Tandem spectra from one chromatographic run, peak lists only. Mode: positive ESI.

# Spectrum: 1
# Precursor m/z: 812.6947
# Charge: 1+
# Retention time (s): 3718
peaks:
(184.0547 16)
(627.5795 28)
(632.7405 20)
(650.8240 4)
(671.7097 5)
(752.6238 3)
(753.6547 15)
(794.7395 100)
(795.6412 4)
//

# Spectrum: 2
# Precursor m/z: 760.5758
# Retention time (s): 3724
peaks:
(184.0370 100)
(281.0492 12)
(282.0215 5)
(283.0354 6)
(364.2631 7)
(365.2758 8)
(366.3004 4)
(368.3407 4)
(392.3392 11)
(393.3231 17)
(394.3142 9)
(396.3661 3)
(421.4000 4)
(429.0777 4)
(431.1425 6)
(503.1424 5)
(504.2127 5)
(505.1660 13)
(619.6429 8)
(741.8363 3)
(742.7594 15)
//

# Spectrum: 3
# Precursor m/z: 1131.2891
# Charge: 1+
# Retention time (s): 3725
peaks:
(251.1553 19)
(266.8666 27)
(268.9537 13)
(281.0219 34)
(324.9812 21)
(326.9675 11)
(341.0591 49)
(342.0052 25)
(342.9957 24)
(355.0379 89)
(356.1431 56)
(357.1343 58)
(371.1630 100)
(372.1178 43)
(373.0949 39)
(429.1350 60)
(430.1396 31)
(431.1868 27)
(445.1370 59)
(446.1526 40)
(447.1622 33)
(503.1577 16)
(505.1901 22)
(521.2098 18)
(646.7708 14)
(1051.3126 11)
(1072.0011 13)
(1114.0566 27)
//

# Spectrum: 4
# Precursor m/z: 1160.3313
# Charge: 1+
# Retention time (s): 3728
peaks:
(267.0323 12)
(281.0427 9)
(324.9926 6)
(341.0572 9)
(355.0769 51)
(355.9728 4)
(357.0784 4)
(371.1333 4)
(372.0372 3)
(429.0539 62)
(445.0742 10)
(503.1753 19)
(519.3218 4)
(576.9880 7)
(651.3221 4)
(835.8147 3)
(863.3152 4)
(875.8441 5)
(997.8932 7)
(998.9725 9)
(1012.5176 3)
(1095.2676 7)
(1100.1163 10)
(1109.6222 8)
(1111.3402 100)
(1125.4760 33)
(1142.1156 18)
(1143.2527 8)
//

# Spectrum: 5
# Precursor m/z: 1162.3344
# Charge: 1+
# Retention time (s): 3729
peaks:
(267.0285 8)
(281.0078 8)
(282.0650 8)
(324.9944 5)
(341.0502 14)
(342.0012 6)
(355.0847 26)
(355.9913 12)
(357.1017 10)
(429.0717 34)
(430.1594 25)
(431.0591 18)
(445.1024 4)
(447.1585 3)
(503.1868 13)
(504.1896 10)
(505.0819 8)
(578.1987 4)
(1097.2118 3)
(1112.0964 10)
(1113.2302 100)
(1126.3593 5)
(1127.3818 35)
(1144.1208 7)
//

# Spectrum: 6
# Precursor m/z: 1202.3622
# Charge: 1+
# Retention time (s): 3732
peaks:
(355.1949 17)
(468.4241 12)
(503.0044 11)
(566.4518 14)
(580.3577 13)
(581.4604 18)
(678.4634 13)
(727.6101 13)
(771.8009 12)
(799.6282 12)
(836.9563 23)
(900.9469 17)
(918.6061 23)
(949.5336 20)
(1007.9270 21)
(1026.0891 11)
(1048.0918 20)
(1054.1813 12)
(1073.8425 11)
(1076.2052 16)
(1103.9490 16)
(1123.4973 12)
(1144.9154 45)
(1157.4043 14)
(1168.5801 13)
(1170.7554 22)
(1185.0270 100)
(1186.1718 27)
//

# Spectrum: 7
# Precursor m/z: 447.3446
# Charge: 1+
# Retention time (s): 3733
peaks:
(85.1011 18)
(99.0893 13)
(141.0720 68)
(149.0259 5)
(289.0828 100)
(307.1786 30)
(431.1666 5)
//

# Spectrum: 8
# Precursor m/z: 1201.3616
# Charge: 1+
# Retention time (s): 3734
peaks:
(415.1077 20)
(481.3192 20)
(595.4438 33)
(748.7837 18)
(756.6948 40)
(758.6353 15)
(772.1553 15)
(781.9746 17)
(803.7731 28)
(813.9338 34)
(836.7168 32)
(837.8617 44)
(896.7030 23)
(906.0328 15)
(910.7993 22)
(972.7405 24)
(993.8054 27)
(1025.7737 17)
(1027.9204 15)
(1046.9960 23)
(1061.8879 22)
(1083.2014 20)
(1085.8862 29)
(1095.2893 20)
(1141.7955 36)
(1182.5897 21)
(1183.4525 100)
(1184.2858 73)
//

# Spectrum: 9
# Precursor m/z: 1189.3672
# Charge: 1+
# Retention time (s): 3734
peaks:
(267.0085 18)
(281.0853 41)
(282.1763 10)
(327.0090 27)
(341.0029 44)
(342.0499 12)
(343.1445 14)
(355.1251 73)
(356.2499 48)
(357.1530 12)
(371.1078 26)
(429.1071 100)
(430.2354 58)
(431.1669 71)
(445.1533 32)
(447.1815 17)
(503.3008 21)
(504.1438 11)
(505.3070 11)
(521.1590 16)
(576.9431 15)
(579.2455 11)
(1095.0532 10)
(1097.3723 10)
(1112.2329 13)
(1113.3116 46)
(1126.3204 16)
(1127.3193 69)
//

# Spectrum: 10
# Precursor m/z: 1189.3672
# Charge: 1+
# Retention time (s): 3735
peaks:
(267.0474 8)
(281.0732 25)
(282.0078 15)
(311.1837 6)
(324.9951 8)
(341.0832 40)
(342.0360 22)
(355.0428 71)
(356.2259 39)
(371.1845 10)
(372.0816 5)
(416.2571 5)
(429.1659 92)
(430.1236 100)
(445.1620 5)
(503.1750 34)
(504.1834 24)
(577.0723 6)
(578.0565 11)
(651.0446 6)
(668.7950 4)
(800.1692 9)
(807.9056 6)
(1072.8130 5)
(1111.1210 7)
(1112.3785 47)
(1125.5667 8)
(1126.5649 17)
//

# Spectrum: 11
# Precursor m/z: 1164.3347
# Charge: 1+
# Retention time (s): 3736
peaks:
(267.1096 4)
(281.0353 9)
(283.0166 5)
(341.0482 4)
(342.0111 4)
(343.0494 9)
(355.0631 18)
(356.0911 9)
(357.0907 18)
(358.0742 6)
(370.9827 5)
(373.1517 5)
(429.1760 19)
(430.1575 19)
(431.1222 34)
(431.9944 9)
(445.0789 5)
(504.2430 4)
(505.1747 4)
(506.2023 6)
(507.1498 7)
(795.8707 4)
(1088.7415 5)
(1099.2975 5)
(1115.1512 100)
(1116.0160 5)
(1128.9238 5)
(1129.5494 31)
//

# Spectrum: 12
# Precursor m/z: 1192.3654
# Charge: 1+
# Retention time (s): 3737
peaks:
(281.1484 22)
(283.1176 21)
(326.0531 13)
(343.1961 20)
(355.1098 28)
(356.0946 32)
(357.1576 55)
(358.0255 31)
(359.3030 14)
(429.1436 55)
(430.1282 68)
(431.0768 100)
(432.1852 62)
(445.1158 14)
(446.2553 13)
(505.5160 22)
(506.3954 19)
(543.5668 12)
(736.8866 12)
(782.7415 22)
(839.0446 13)
(1096.4619 12)
(1099.3678 25)
(1114.9619 17)
(1115.5798 23)
(1128.3600 13)
(1129.4215 21)
(1131.4587 22)
//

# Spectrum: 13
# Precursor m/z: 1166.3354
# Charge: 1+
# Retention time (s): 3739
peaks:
(98.0655 72)
(103.0104 82)
(122.0346 80)
(276.1254 99)
(284.1678 95)
(484.7197 92)
(582.4597 89)
(599.1405 75)
(615.1890 82)
(617.1488 88)
(630.6744 80)
(645.2963 86)
(698.8287 95)
(728.8875 80)
(764.7140 74)
(845.4055 90)
(981.9061 89)
(1020.2249 91)
(1045.0836 82)
(1097.0179 100)
(1136.8076 94)
//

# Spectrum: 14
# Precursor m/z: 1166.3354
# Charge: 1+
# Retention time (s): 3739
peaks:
(283.1105 9)
(341.1099 10)
(342.0255 7)
(343.0251 9)
(355.1059 18)
(357.2027 19)
(360.2566 9)
(430.1504 15)
(431.1077 29)
(432.1846 20)
(433.1594 18)
(447.1973 9)
(506.0398 8)
(1101.0902 7)
(1106.8346 7)
(1116.7438 62)
(1117.4432 100)
(1131.4769 56)
(1148.2434 8)
//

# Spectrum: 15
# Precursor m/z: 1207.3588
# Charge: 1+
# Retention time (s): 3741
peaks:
(377.2559 21)
(416.1343 43)
(429.2544 39)
(466.4738 21)
(589.2987 23)
(630.7528 100)
(647.4878 52)
(656.8632 38)
(750.6396 33)
(766.0122 66)
(784.2570 25)
(796.8752 68)
(805.7152 28)
(810.9674 70)
(813.8379 91)
(827.2799 76)
(860.7328 27)
(887.8522 21)
(965.1075 21)
(1004.9816 99)
(1067.8826 52)
(1084.0570 48)
(1098.0781 34)
(1146.0226 28)
(1148.3868 33)
(1160.9664 34)
(1179.8708 19)
(1190.0828 65)
//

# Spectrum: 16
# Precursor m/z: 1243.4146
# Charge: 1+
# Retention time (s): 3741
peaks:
(401.0960 19)
(602.4644 29)
(618.4459 22)
(638.5337 17)
(748.7860 45)
(756.8038 25)
(757.7555 22)
(836.3358 64)
(838.8615 50)
(842.7251 28)
(881.8798 16)
(951.1385 19)
(967.9229 21)
(972.0322 23)
(1062.1063 19)
(1114.1733 24)
(1124.0848 18)
(1128.0529 15)
(1129.8835 32)
(1141.5336 22)
(1153.5564 17)
(1166.1117 35)
(1170.4186 29)
(1184.1841 66)
(1186.2455 36)
(1202.0367 25)
(1226.3033 100)
(1227.2754 48)
//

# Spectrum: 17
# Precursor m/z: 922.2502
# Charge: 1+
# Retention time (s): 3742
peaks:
(207.0657 7)
(237.0127 100)
(237.8165 5)
(267.0077 4)
(281.1238 4)
(311.0326 11)
(341.0196 6)
(355.1060 12)
(371.0431 8)
(371.7398 3)
(385.1405 8)
(429.0782 15)
(445.1963 8)
(459.2230 9)
(533.2245 5)
(607.2911 4)
(810.9656 4)
(836.8595 10)
(837.7930 12)
(862.6306 14)
(863.6313 6)
(885.9968 3)
(903.9249 8)
(904.7916 10)
//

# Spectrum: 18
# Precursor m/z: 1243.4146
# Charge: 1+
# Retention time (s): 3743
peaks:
(349.0113 17)
(632.3280 63)
(633.6946 24)
(755.8032 19)
(788.9490 18)
(825.9478 17)
(827.8334 29)
(830.5913 23)
(868.7836 21)
(903.4470 31)
(929.1492 28)
(943.0687 28)
(958.7490 27)
(1041.1843 35)
(1095.0859 22)
(1108.0229 31)
(1110.9800 18)
(1112.0454 30)
(1138.1913 35)
(1141.0820 30)
(1143.0509 31)
(1143.9795 27)
(1183.1804 100)
(1184.9768 36)
(1195.2627 18)
(1209.2012 24)
(1225.1777 48)
(1226.2791 30)
//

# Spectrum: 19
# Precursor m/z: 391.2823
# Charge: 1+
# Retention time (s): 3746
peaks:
(113.0543 34)
(148.9637 89)
(167.0060 21)
(260.9963 20)
(279.1086 100)
(373.2916 8)
//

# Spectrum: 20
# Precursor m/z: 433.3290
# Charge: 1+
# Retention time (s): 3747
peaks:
(85.0828 26)
(99.0518 16)
(127.0354 59)
(141.0606 65)
(148.9563 23)
(208.9240 4)
(210.9395 3)
(275.0460 95)
(289.0667 100)
(293.1284 32)
(307.1489 26)
(318.9751 5)
(320.8821 36)
(322.8832 27)
(343.0109 3)
(345.0789 7)
(415.3011 21)
(416.2739 8)
(424.8071 15)
//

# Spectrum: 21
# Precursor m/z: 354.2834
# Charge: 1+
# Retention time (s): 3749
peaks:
(103.0558 100)
(175.0537 73)
(267.0807 5)
(336.3988 8)
(337.2284 34)
//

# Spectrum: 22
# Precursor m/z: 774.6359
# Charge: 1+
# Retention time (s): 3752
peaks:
(184.0549 100)
(385.3048 3)
(390.3185 10)
(633.6867 96)
(650.6499 7)
(731.5754 20)
(756.7466 13)
//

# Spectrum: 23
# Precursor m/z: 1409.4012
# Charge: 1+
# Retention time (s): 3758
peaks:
(607.7891 17)
(846.7415 11)
(1051.9827 33)
(1076.4215 19)
(1126.1632 35)
(1183.1140 48)
(1236.2487 21)
(1341.4934 52)
(1392.2556 100)
//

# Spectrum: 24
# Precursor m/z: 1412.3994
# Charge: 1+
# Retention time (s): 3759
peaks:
(898.0665 6)
(903.2598 5)
(1028.9889 5)
(1068.0601 12)
(1080.1680 8)
(1206.2316 6)
(1239.2832 14)
(1255.1755 19)
(1267.1127 22)
(1298.4186 12)
(1412.3900 100)
//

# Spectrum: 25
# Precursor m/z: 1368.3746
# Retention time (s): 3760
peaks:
(677.5018 12)
(741.0392 16)
(793.5515 26)
(795.8356 33)
(832.1830 66)
(849.9838 16)
(920.8362 40)
(967.9834 40)
(1004.5248 21)
(1019.3262 32)
(1023.9144 11)
(1035.8470 28)
(1062.5079 66)
(1099.8932 16)
(1106.0413 39)
(1139.2128 25)
(1227.2064 54)
(1236.0870 29)
(1269.2408 19)
(1293.1302 38)
(1309.2018 31)
(1320.1830 69)
(1338.7158 22)
(1350.7429 100)
(1351.6466 36)
//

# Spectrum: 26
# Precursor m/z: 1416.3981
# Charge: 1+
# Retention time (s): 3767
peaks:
(600.1652 57)
(958.8472 100)
(1137.0492 46)
(1267.5753 78)
(1325.9939 15)
(1398.7661 31)
(1400.3224 51)
//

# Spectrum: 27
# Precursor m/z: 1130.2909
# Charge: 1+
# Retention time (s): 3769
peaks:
(250.9759 12)
(266.9173 27)
(267.9412 10)
(280.9872 33)
(281.9894 23)
(325.0138 12)
(326.2943 10)
(326.9738 10)
(340.9848 46)
(342.0138 41)
(355.0590 100)
(356.0941 45)
(358.9265 7)
(371.0523 77)
(372.0841 63)
(429.0942 53)
(430.1463 42)
(445.0873 71)
(446.0589 53)
(447.0951 5)
(503.1250 11)
(504.0944 15)
(519.2767 13)
(520.1070 12)
(1029.7247 16)
(1085.8114 6)
(1113.3489 9)
(1114.0142 6)
//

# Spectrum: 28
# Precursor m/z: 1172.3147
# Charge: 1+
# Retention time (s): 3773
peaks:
(486.4205 36)
(522.6027 16)
(550.1738 20)
(583.6539 18)
(596.6758 27)
(629.6882 15)
(631.6156 16)
(714.8444 18)
(731.0163 20)
(776.8160 15)
(811.4148 16)
(813.7709 17)
(836.7990 38)
(910.6051 15)
(917.3596 21)
(949.0479 17)
(976.0076 15)
(1014.1964 19)
(1032.8805 21)
(1092.2910 22)
(1110.1060 25)
(1128.7272 22)
(1129.6703 25)
(1137.8527 31)
(1144.9850 20)
(1154.3821 15)
(1155.3336 100)
(1156.1166 22)
//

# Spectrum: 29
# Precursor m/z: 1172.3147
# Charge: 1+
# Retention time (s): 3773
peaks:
(495.3591 22)
(703.4181 24)
(833.8739 30)
(835.8475 63)
(837.9501 28)
(838.8658 42)
(872.6615 24)
(881.5073 29)
(920.5809 24)
(986.3258 26)
(1010.9308 22)
(1025.3176 33)
(1028.9114 21)
(1036.9053 32)
(1061.9143 45)
(1066.9414 21)
(1072.1879 26)
(1093.3350 52)
(1096.3223 28)
(1112.0869 22)
(1113.0897 43)
(1113.8796 73)
(1119.0144 60)
(1126.9576 99)
(1127.9707 36)
(1142.0688 34)
(1154.0061 76)
(1155.0585 100)
//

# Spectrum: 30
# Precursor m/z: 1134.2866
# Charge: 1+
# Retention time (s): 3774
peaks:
(250.9701 29)
(267.0569 23)
(268.0732 23)
(280.9866 47)
(283.1715 23)
(327.0443 24)
(341.0997 42)
(342.0776 40)
(342.9958 53)
(344.0732 22)
(355.1064 63)
(356.0731 68)
(357.1291 58)
(358.1198 55)
(359.2154 22)
(371.1269 36)
(372.1120 53)
(373.1741 100)
(374.1681 23)
(429.1489 35)
(430.1924 46)
(431.1150 39)
(432.1661 27)
(444.9976 34)
(446.1174 36)
(447.1952 71)
(448.2062 41)
(521.2051 28)
//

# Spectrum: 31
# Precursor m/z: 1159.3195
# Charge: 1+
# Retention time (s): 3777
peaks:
(281.2273 26)
(341.1180 30)
(355.1458 75)
(356.1609 20)
(371.1337 76)
(372.0808 35)
(429.1108 33)
(430.1348 30)
(432.4443 17)
(445.2992 42)
(446.1705 26)
(601.6674 19)
(811.8365 28)
(836.2269 32)
(996.9786 50)
(1014.2671 21)
(1027.1080 18)
(1040.8872 21)
(1054.3815 19)
(1065.8518 29)
(1078.3458 26)
(1085.6196 21)
(1096.1842 28)
(1100.2574 66)
(1127.1082 24)
(1141.2002 71)
(1142.1816 100)
(1150.9106 23)
//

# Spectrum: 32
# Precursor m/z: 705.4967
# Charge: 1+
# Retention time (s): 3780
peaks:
(184.0724 6)
(327.0769 25)
(453.2173 65)
(579.3575 100)
(705.4975 77)
//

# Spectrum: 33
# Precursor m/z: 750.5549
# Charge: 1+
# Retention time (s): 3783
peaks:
(124.9994 3)
(146.9812 8)
(184.0725 76)
(185.0761 18)
(186.0771 5)
(327.0770 44)
(453.2174 82)
(579.3574 100)
(626.5821 11)
(705.4973 65)
//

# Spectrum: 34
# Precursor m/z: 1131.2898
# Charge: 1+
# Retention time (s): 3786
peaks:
(266.9655 18)
(281.0350 44)
(282.1092 11)
(283.0387 11)
(325.0741 17)
(326.0071 14)
(341.0364 46)
(342.0174 54)
(342.9204 22)
(355.0765 81)
(356.1210 51)
(357.0820 27)
(358.1163 17)
(371.0909 100)
(372.0944 68)
(373.1449 39)
(374.1449 24)
(429.1085 57)
(430.0839 25)
(431.1595 37)
(432.0941 12)
(445.1492 63)
(446.2285 45)
(447.3816 32)
(503.2252 13)
(520.2432 12)
(521.0864 19)
(591.2758 12)
//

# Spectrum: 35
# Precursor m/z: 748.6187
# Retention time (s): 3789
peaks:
(184.0131 100)
(364.2541 24)
(385.2955 8)
(607.6388 10)
(703.7399 3)
(730.6667 7)
(748.6135 6)
//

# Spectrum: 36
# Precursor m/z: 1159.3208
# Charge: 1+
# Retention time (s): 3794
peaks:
(357.2837 17)
(371.4481 44)
(429.0360 21)
(430.1336 21)
(431.2018 36)
(446.5015 33)
(634.6929 17)
(770.5127 19)
(810.7321 18)
(811.7965 20)
(838.8418 18)
(903.8417 25)
(956.0063 19)
(963.6085 21)
(998.9827 39)
(1000.0895 25)
(1062.0804 21)
(1073.0125 24)
(1076.7446 20)
(1080.2229 33)
(1097.0781 19)
(1098.0441 40)
(1101.2294 26)
(1101.9698 23)
(1118.0536 18)
(1131.1886 17)
(1143.0286 100)
(1143.9397 20)
//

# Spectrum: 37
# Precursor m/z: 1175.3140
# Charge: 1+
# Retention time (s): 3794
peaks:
(393.0051 30)
(429.0398 44)
(563.6644 36)
(567.6847 32)
(728.6362 71)
(730.0220 34)
(770.6865 32)
(776.7137 29)
(813.8522 30)
(823.8353 72)
(835.8608 64)
(905.9438 31)
(923.7153 36)
(933.2677 37)
(970.9058 31)
(1013.9192 34)
(1044.7405 28)
(1060.3267 38)
(1086.9287 41)
(1098.4834 29)
(1112.0991 61)
(1115.2363 52)
(1116.1038 98)
(1130.0028 49)
(1140.2897 58)
(1157.1704 100)
(1158.2322 63)
(1158.8483 39)
//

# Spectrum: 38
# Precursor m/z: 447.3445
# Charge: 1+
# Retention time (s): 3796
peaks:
(85.0937 17)
(99.0662 16)
(141.0811 71)
(148.9766 6)
(289.0442 100)
(307.1541 35)
(431.0905 5)
//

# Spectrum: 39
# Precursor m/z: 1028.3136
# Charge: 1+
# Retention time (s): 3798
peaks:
(163.0592 4)
(223.0631 5)
(225.0428 3)
(229.9090 3)
(237.0780 100)
(238.0786 20)
(239.0746 12)
(310.7223 3)
(311.0990 6)
(389.9493 3)
(394.2113 3)
(845.5858 3)
//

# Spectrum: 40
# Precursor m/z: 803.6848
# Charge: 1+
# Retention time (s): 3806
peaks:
(164.0074 4)
(184.0723 100)
(185.0760 18)
(186.0766 6)
//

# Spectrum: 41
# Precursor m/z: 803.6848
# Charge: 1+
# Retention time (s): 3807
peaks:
(183.9794 100)
(184.9902 20)
(186.0178 7)
(661.6804 6)
(662.6549 47)
(679.6803 4)
(744.6166 5)
(759.6045 11)
(760.6631 15)
(784.7997 13)
(785.7466 30)
//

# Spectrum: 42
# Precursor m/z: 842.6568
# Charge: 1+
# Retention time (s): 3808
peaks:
(183.9700 100)
(184.8315 4)
(656.7134 6)
(657.6183 41)
(757.7017 12)
(782.7426 5)
(783.6305 9)
(784.7091 8)
(824.8594 10)
//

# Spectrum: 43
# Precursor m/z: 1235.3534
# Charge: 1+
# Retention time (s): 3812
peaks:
(327.9424 14)
(340.8891 10)
(341.9897 25)
(345.1791 11)
(355.2600 32)
(371.1201 23)
(430.3073 7)
(503.1514 9)
(510.4498 10)
(522.1414 10)
(614.7276 17)
(769.6055 25)
(792.8623 11)
(825.5560 14)
(945.1031 10)
(972.1885 9)
(1006.9810 24)
(1034.8186 6)
(1080.5608 38)
(1134.0887 3)
(1151.8021 19)
(1186.4039 100)
(1200.1962 83)
(1200.8246 40)
(1217.2423 15)
(1235.3468 83)
//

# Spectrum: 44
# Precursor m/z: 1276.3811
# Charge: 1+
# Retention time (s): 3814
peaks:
(489.3257 14)
(492.1911 24)
(782.7021 26)
(826.7866 97)
(855.8036 49)
(968.7605 58)
(969.9385 32)
(977.7594 40)
(1177.3834 57)
(1197.7401 100)
(1236.2559 59)
(1241.2531 40)
//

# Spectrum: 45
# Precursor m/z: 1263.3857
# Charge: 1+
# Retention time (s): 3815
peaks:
(280.9680 49)
(282.0868 14)
(354.9968 83)
(356.2410 38)
(357.2300 40)
(359.0400 11)
(371.1083 16)
(373.2150 13)
(429.1891 100)
(430.1307 17)
(445.5212 19)
(447.1421 15)
(503.1929 11)
(504.1937 57)
(505.2046 25)
(520.0424 21)
(577.0541 11)
(673.6274 16)
(752.4084 15)
(829.4468 15)
(927.6143 12)
(969.2745 16)
(1012.1195 15)
(1134.2217 11)
(1158.6327 24)
(1201.4049 11)
(1204.2123 29)
(1246.4464 16)
//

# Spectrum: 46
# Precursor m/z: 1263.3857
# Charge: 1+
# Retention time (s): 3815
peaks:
(266.1936 18)
(281.0944 48)
(326.0332 13)
(327.0189 15)
(341.0160 22)
(342.0409 25)
(355.1976 100)
(369.1999 28)
(429.1536 23)
(430.2344 72)
(445.3312 16)
(446.1933 20)
(503.1897 96)
(504.2575 34)
(591.6438 14)
(601.3807 12)
(653.1394 11)
(835.8386 21)
(838.7848 15)
(1012.2446 16)
(1135.4033 20)
(1164.2562 14)
(1169.7003 16)
(1185.5160 12)
(1186.3760 80)
(1200.0295 14)
(1201.1385 31)
(1203.9479 29)
//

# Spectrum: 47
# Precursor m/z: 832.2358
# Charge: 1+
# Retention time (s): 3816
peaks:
(149.0443 32)
(167.0546 7)
(184.0724 5)
(221.0835 40)
(225.0419 19)
(239.0939 20)
(266.9974 4)
(281.0501 34)
(285.0085 26)
(299.0606 45)
(341.0167 17)
(344.9750 10)
(355.0686 100)
(359.0273 26)
(400.9835 9)
(415.0351 24)
(418.9933 5)
(429.0872 6)
//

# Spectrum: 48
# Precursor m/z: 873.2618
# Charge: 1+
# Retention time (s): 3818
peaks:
(184.0736 19)
(569.6087 12)
(575.6023 11)
(577.4747 7)
(599.6069 58)
(616.3596 7)
(617.6268 6)
(622.3536 11)
(687.8514 51)
(690.7031 12)
(700.9325 7)
(711.5403 8)
(731.7302 22)
(732.6672 18)
(775.6960 8)
(785.6620 18)
(786.4797 8)
(787.6964 7)
(791.6697 10)
(812.8623 53)
(813.6077 100)
(814.7692 64)
(827.8226 11)
(829.6855 18)
(830.7585 19)
(841.1660 10)
(854.7135 53)
(855.9159 49)
//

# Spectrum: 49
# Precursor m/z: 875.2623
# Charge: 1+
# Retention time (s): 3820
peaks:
(506.3022 12)
(601.5739 26)
(617.5409 4)
(632.8060 4)
(633.6901 4)
(712.4130 4)
(733.6660 100)
(734.6643 22)
(752.7584 8)
(756.8252 3)
(815.7322 5)
(829.8800 4)
(831.6587 73)
(832.8944 75)
(850.6370 3)
(857.0094 13)
(857.9833 10)
//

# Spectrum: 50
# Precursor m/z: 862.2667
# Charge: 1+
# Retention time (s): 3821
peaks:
(184.0652 5)
(208.0972 16)
(355.1327 11)
(357.0960 5)
(549.6978 5)
(587.5354 5)
(590.6837 6)
(596.2521 5)
(655.6786 21)
(676.6949 12)
(677.6676 40)
(678.6815 13)
(679.6644 16)
(709.1472 12)
(711.4532 6)
(720.8379 8)
(764.7133 11)
(774.7926 12)
(775.6384 22)
(799.7772 5)
(802.6906 87)
(803.6604 100)
(805.2040 6)
(816.3665 6)
(817.4758 8)
(818.6180 11)
(843.8162 16)
(844.9202 12)
//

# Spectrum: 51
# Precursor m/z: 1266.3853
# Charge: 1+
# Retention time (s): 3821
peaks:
(280.9560 22)
(341.0865 21)
(342.1100 61)
(343.0024 25)
(355.1977 56)
(356.1903 20)
(369.2697 23)
(417.1271 47)
(429.1305 69)
(430.1110 23)
(439.1574 25)
(446.0891 20)
(503.1609 30)
(504.3486 24)
(505.0494 73)
(506.1607 21)
(598.8339 39)
(681.7664 25)
(772.8516 22)
(880.9734 27)
(949.8765 31)
(1188.0198 57)
(1189.2020 100)
(1203.5787 41)
(1206.0720 31)
(1209.3066 31)
(1236.1802 27)
(1249.4424 39)
//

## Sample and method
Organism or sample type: Mus musculus
Mass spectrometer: LTQ Orbitrap Velos Pro
Preparation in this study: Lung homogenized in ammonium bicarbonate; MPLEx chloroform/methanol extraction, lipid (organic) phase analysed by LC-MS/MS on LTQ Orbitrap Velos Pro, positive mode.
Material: lung
Method: lipidomics LC-MS/MS positive mode, LTQ Orbitrap Velos Pro
Treatment: mock inoculation (PBS)
Time: 7 days
Title: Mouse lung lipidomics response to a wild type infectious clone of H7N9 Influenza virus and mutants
